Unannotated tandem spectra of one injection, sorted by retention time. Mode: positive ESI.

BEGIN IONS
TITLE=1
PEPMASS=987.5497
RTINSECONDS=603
117.033 2
135.043 1
145.028 10
149.060 1
163.038 46
164.042 4
177.054 100
178.057 12
251.092 1
413.121 9
414.124 2
631.457 1
793.487 11
794.491 7
795.490 2
807.504 12
808.508 6
809.516 2
END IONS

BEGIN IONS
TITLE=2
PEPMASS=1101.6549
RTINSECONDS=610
163.060 1
313.272 3
314.277 2
315.280 1
337.275 4
338.279 2
339.286 1
440.182 1
575.503 1
576.504 3
577.506 1
821.408 1
845.417 1
846.418 1
1101.654 100
END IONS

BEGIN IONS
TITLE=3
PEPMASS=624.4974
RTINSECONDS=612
331.953 1
351.960 1
393.971 2
413.976 2
415.972 1
455.987 2
475.994 2
477.990 4
540.005 11
541.010 1
558.016 4
622.029 100
624.496 3
END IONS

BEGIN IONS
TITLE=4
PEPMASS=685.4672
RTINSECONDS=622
547.472 2
685.467 100
END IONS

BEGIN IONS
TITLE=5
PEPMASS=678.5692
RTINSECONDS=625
145.029 6
146.032 2
149.133 2
163.039 100
163.148 3
164.043 11
177.057 3
243.212 4
261.219 8
263.238 3
267.958 2
335.256 11
336.257 3
337.233 6
337.273 17
338.274 6
597.496 3
615.499 3
659.482 5
675.515 72
676.520 37
END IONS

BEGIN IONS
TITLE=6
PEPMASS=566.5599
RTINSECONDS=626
170.157 6
184.170 59
185.168 8
255.238 3
282.276 3
310.303 3
366.373 10
380.388 3
440.455 3
549.539 2
564.607 3
566.562 100
END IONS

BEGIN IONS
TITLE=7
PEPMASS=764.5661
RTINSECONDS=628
184.073 2
239.239 1
262.251 1
313.269 1
335.260 1
482.314 1
483.258 1
535.292 2
536.286 1
587.471 1
599.463 1
764.566 100
END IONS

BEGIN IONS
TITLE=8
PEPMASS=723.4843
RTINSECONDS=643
117.034 1
135.045 4
145.028 3
163.039 100
164.041 9
233.226 2
245.226 2
246.229 1
250.251 5
262.254 92
263.257 12
264.264 2
277.051 2
280.264 13
281.268 3
284.294 3
295.060 16
296.061 2
495.267 2
516.521 2
528.513 6
529.522 2
530.528 3
546.524 11
547.529 4
552.326 1
567.321 2
607.390 2
623.392 1
657.500 1
661.438 3
662.434 1
663.443 1
679.446 2
708.579 9
709.579 3
END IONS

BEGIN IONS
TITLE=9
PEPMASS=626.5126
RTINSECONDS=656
282.278 2
283.281 1
300.286 1
304.264 1
319.225 7
320.226 2
321.237 2
322.276 3
323.277 1
331.954 2
340.281 1
346.273 9
347.274 3
351.962 1
352.958 1
393.969 1
394.975 1
395.969 1
415.970 1
416.976 1
456.990 1
476.993 1
477.982 2
478.994 2
479.997 1
540.010 2
541.007 5
542.011 1
558.023 1
559.022 3
622.029 2
623.031 52
623.374 1
624.034 14
626.513 100
END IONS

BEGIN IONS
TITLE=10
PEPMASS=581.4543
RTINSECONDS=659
95.085 1
109.102 2
123.116 1
135.116 1
163.148 1
184.171 1
261.219 1
263.236 2
282.281 2
301.213 2
304.264 23
305.265 4
306.209 1
306.279 100
307.283 20
308.290 1
322.274 13
323.277 3
324.289 20
325.296 3
340.285 3
578.523 4
579.524 2
581.454 9
END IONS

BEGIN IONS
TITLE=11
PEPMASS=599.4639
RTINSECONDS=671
95.078 1
263.239 1
599.465 100
END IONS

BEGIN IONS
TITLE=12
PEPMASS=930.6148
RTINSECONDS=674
99.081 3
157.121 2
164.007 7
417.244 5
475.287 7
533.330 3
591.370 5
599.504 4
621.489 5
649.407 4
707.458 3
708.464 3
719.460 7
762.504 19
763.508 7
764.517 3
765.501 5
928.675 3
930.616 100
END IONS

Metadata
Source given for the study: food metagenome
Acquired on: maXis
Study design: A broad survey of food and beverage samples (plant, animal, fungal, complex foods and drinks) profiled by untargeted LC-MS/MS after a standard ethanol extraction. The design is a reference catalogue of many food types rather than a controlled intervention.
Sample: material: Oats_raw; extract: ethanol-water (19:1); food category: food_source_plant; setting: solid material, frozen; method: C18 reverse phase UHPLC, ESI positive, Bruker maXis impact HD
Project: GFOP - Food - Beverage - Data set 1
MassIVE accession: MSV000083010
